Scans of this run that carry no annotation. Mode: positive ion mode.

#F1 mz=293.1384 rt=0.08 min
strong [33-100%]:
145.101 159.117 173.097 187.112 201.127 229.123 233.117 247.133 275.130 275.165

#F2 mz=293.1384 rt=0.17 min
strong [33-100%]:
133.101 145.101 159.117 173.096 177.091 187.112 229.122 247.133 257.118 275.129

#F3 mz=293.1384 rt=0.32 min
strong [33-100%]:
159.117 173.096 173.133 187.112 201.127 215.107 229.123 233.117 247.132 275.129

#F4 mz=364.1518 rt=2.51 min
strong [33-100%]:
266.175
medium [8-33%]:
364.150
weak [0-8%]:
138.055 293.102 311.113 346.132

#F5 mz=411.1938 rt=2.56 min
strong [33-100%]:
189.074
medium [8-33%]:
146.060 206.101
weak [0-8%]:
144.081 159.092

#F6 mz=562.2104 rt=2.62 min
strong [33-100%]:
189.074 206.101
medium [8-33%]:
146.060
weak [0-8%]:
190.077

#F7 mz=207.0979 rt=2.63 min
strong [33-100%]:
147.063 190.077
medium [8-33%]:
119.069 145.084 146.060 160.095
weak [0-8%]:
133.084 172.067 189.074

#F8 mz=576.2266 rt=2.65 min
strong [33-100%]:
189.074 206.101
medium [8-33%]:
146.060
weak [0-8%]:
190.077

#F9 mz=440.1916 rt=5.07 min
strong [33-100%]:
341.140 359.150 377.161 387.145 405.156 423.169
medium [8-33%]:
299.129 313.145 345.135 387.184

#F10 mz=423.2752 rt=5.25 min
strong [33-100%]:
89.060 133.086
medium [8-33%]:
80.055 87.044 102.068 155.099 177.112
weak [0-8%]:
124.081 199.126 221.138

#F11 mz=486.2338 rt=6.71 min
strong [33-100%]:
184.073 359.150 373.165 391.181 401.159 405.197 419.175 433.184 437.189 451.203

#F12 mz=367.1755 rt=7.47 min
strong [33-100%]:
81.070 107.086 123.081 229.123 289.144 317.138 332.157 349.165 350.167 367.172

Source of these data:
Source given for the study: environmental samples
Mass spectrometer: Q Exactive
Study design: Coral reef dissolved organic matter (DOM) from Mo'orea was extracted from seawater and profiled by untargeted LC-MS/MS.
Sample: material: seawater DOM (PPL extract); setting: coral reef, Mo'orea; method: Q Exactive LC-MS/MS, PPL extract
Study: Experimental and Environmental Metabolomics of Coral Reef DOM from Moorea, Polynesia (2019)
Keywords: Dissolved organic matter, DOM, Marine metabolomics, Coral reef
